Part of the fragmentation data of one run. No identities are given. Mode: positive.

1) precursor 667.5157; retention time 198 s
667.5152 100
607.5000 35
323.2265 27
309.2119 18
341.2393 16
383.2430 8
626.0917 4
626.1226 4
625.5217 3
327.2270 3
359.2493 2
341.1983 2
327.2061 1
625.4993 1

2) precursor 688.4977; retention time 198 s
688.5005 100
177.0915 13
629.4828 6
225.0855 1

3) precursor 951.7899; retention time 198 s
667.5176 100
951.7904 22
607.4987 11
891.7612 6
685.5274 5
323.2271 5
891.7844 4
309.2122 4
341.2365 2

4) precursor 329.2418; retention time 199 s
329.2446 100
311.1964 10
312.2200 6
250.9951 6
98.9921 2
75.0303 2
312.3321 1

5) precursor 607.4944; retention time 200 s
607.4991 100
323.2260 76
341.2352 26
413.2670 10
547.2486 5
431.3982 5
505.2224 3
551.2077 3
445.3569 2
323.2634 2
487.2121 2

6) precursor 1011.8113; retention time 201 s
667.5187 100
1011.8109 55
951.8002 16
727.5381 10
727.4502 6
951.7629 6
653.5219 5
685.5159 4
383.2502 4
432.2341 4
415.2209 3
635.5002 3
441.9918 3
607.4996 2
727.5642 2
309.2149 2

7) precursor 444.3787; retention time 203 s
444.3792 100
59.0628 54
324.2306 15
342.2435 8
323.2239 6
384.2497 5
310.2161 4
100.1128 3
427.3055 3
250.1758 3
402.2633 2
409.3660 2
383.2531 2
315.1868 1

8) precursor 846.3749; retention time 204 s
829.3453 100
846.3752 71
551.2291 19
279.1230 9
695.2641 7
433.1544 4
263.1269 4
397.1895 3
119.0846 2
561.3024 2

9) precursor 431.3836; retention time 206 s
237.0835 100
431.3826 83
195.0362 69
116.9700 20
228.1997 18
163.1470 12
244.1926 9
161.0370 7
227.1659 5
414.3622 5
413.2740 5
175.1466 4
317.3019 4
272.2251 4
152.9882 3
371.2289 3
311.1962 3
173.1333 3
244.2521 3
134.9752 3
235.1734 3
226.1796 3
125.0945 3
123.1213 2
97.1036 2
371.0073 2
334.3356 2

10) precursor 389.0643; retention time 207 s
195.0361 100
116.9678 24
371.0559 19
389.0644 7
134.9784 4

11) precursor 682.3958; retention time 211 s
637.3390 100
581.2800 18
665.3304 10
531.2731 8
353.1856 6
525.2016 5
581.2486 3
59.0611 3
642.7821 2
133.0643 2
609.2811 2

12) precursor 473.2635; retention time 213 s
473.2584 100
195.0349 36
59.0627 18
279.0877 14
116.9711 5

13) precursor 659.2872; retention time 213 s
659.2932 100
574.3872 2
493.0047 2
599.1179 1

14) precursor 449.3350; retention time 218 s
59.0624 100
449.3379 71
279.2335 37
195.0359 28
254.9976 19
199.1342 11
153.1293 9
116.9690 9
432.3145 8
414.3326 8
432.3333 5
431.0200 4
370.8448 4
283.1470 3

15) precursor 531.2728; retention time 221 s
531.2756 100
119.0852 36
397.2082 11
133.0645 8
411.1785 7
243.1072 4
195.0344 3
387.1855 3
307.1083 2
384.9768 2
263.1240 2
263.1343 1
307.1268 1

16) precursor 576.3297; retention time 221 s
531.2740 100
576.3322 84
119.0852 30
559.4751 18
397.1996 16
558.4653 14
523.4506 12
411.1861 12
559.3114 10
496.4257 8
263.1271 6
541.4725 6
557.4467 5
133.0659 4
279.2257 4
147.1163 4
307.1141 3
307.0990 3
243.1013 3
279.2422 3
541.4572 2
517.3235 2
111.0440 2

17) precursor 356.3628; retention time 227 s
59.0630 100
356.3623 38
339.3292 18
253.1436 14
298.3124 9
298.2978 6
339.2317 5
149.1288 3
72.0832 2

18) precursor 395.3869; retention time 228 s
395.3900 100
377.3446 11
195.1224 11
232.9881 9
209.0872 9
116.9686 9
201.0659 8
193.1996 8
378.2375 8
151.1451 7
261.2514 6
195.0391 6
165.1658 5
59.0639 5
378.2609 4

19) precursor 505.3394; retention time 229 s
505.3370 100
59.0632 19
195.0431 6
447.3738 5

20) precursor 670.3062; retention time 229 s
653.2783 100
597.2039 14
541.1590 14
597.2288 11
329.0994 6
653.3458 6
653.3868 4
653.3635 4

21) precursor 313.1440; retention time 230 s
149.0241 100
91.0553 73
313.1462 26
257.2681 18
118.0851 17
205.0788 16
296.2245 12
119.0922 8
232.9814 6
205.0936 6
278.2231 5
119.0868 3
239.0653 2

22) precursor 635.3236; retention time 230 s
635.3231 100
579.2599 20
523.2052 17
219.1787 6
467.1396 6
271.2058 4
361.0976 4
241.1982 3
279.1130 3
467.1562 2
59.0621 2
633.2600 2
163.1083 2
633.3079 1
575.3297 1
243.1754 1
223.0542 1
195.0369 1
575.1553 1
193.0464 1
163.1171 1
161.1358 1

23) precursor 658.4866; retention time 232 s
658.4917 100
177.0921 25
459.2583 4
598.4232 4
459.2379 2
133.0674 2
133.0852 2
641.4191 1
641.4835 1
598.4498 1
459.2884 1
656.7561 1
641.2851 1
641.4656 1
596.2404 1

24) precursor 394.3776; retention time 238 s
59.0627 100
394.3784 51
377.3247 12
195.1227 9
293.0042 7
232.9837 6
311.0150 4
250.9936 4
377.2713 3
150.0235 3
89.0613 2
195.0358 2

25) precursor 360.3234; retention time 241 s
360.3279 100
163.0754 56
105.0348 14
343.1557 10
105.0717 8
122.0958 7
343.1067 5
145.0487 3
343.3172 3
195.0371 3
119.0883 2
343.2827 2
77.0402 2
325.1112 2
214.9514 2
136.9254 2
85.0327 2
343.2218 1
283.2625 1
131.0871 1
172.9532 1

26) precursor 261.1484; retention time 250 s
98.9757 100
160.0022 44
158.9948 44
141.0038 31
99.9805 31
140.0019 26
159.0156 22
160.0363 21
226.1519 20
116.9864 19

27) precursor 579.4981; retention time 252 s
579.4985 100
562.4922 78
561.4951 64
543.4731 24
562.5151 15
281.2600 10
420.3586 8

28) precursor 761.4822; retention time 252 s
761.4860 100
219.1744 92
744.4595 11
179.1073 4
688.3977 3
744.4785 2

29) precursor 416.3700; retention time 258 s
416.3743 100
399.2500 34
399.3265 16
371.3208 6
199.0726 4
299.1635 4
255.1958 3
129.0545 2
399.3506 2
381.3228 2
119.0883 2
319.2844 2
59.0611 1
356.1796 1
232.9804 1

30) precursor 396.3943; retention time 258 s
59.0632 100
149.0242 98
396.3962 49
379.2095 36
379.2282 18
101.0615 16
249.0799 12
261.1497 10
113.1367 8
361.3466 6
71.0878 6
121.0296 3
87.0480 3
379.3029 2
57.0760 2
355.2424 2

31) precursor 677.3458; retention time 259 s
677.3414 100
59.0619 12
617.4628 4

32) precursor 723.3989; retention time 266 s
723.4077 100
173.1515 3
59.0623 2
59.0703 1
217.0237 1

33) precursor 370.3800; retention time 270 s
370.3773 100
59.0630 98
325.3289 41
312.3307 26
353.2023 15
353.3407 7
227.1257 5
352.3183 5
195.0361 5
335.2710 5
309.9886 5
277.2175 4
353.3145 4
133.0999 4
325.2900 3
335.2891 2

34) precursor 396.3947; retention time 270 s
59.0625 100
149.0225 46
396.3920 38
379.2088 28
261.1460 10
101.0594 8
113.1321 5
249.0744 4
351.2424 4
379.2609 3
378.1794 2
378.2919 2
343.2294 2
57.0715 2
71.0900 2

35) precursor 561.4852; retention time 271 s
561.4845 100
525.4711 11
515.4659 7
493.1513 6
501.3609 4
499.1261 4
116.9674 3
245.2303 3
517.2682 3
441.1863 2
81.0727 2
431.3891 1
290.9201 1

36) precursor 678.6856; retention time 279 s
339.3457 100
340.3488 98
678.6865 88
341.0934 47
338.3396 43
341.3547 33
322.3139 17
305.3122 7
360.3239 6
304.3105 5
341.3807 4
321.3239 4

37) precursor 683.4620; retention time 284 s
683.4646 100
511.1886 12
623.3021 9
59.0624 7
622.3251 7
345.3518 7
623.3374 2
195.0353 2
581.3168 1

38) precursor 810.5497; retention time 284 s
338.3420 100
473.3133 20
417.1583 18
184.0716 12
754.4895 3
303.3043 3

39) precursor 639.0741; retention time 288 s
622.3105 100
621.3079 47
509.1837 36
510.1873 32
566.2494 29
565.2459 18
453.1216 12
223.0522 9
454.1255 8
279.1147 8
335.1769 8
336.1805 5
271.2056 5
280.1179 3
272.2094 3
397.0588 3
224.0555 2
215.1431 2

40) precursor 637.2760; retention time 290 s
621.3097 100
509.1854 21
565.2318 18
565.2532 15
525.1807 7
271.2085 7
581.2570 6
279.1078 4
581.2357 4
622.3189 2

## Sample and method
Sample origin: Homo sapiens
Material: serum
Time: 3 months
Method: positive mode
Clinical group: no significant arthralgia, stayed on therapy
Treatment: aromatase inhibitor therapy
Study: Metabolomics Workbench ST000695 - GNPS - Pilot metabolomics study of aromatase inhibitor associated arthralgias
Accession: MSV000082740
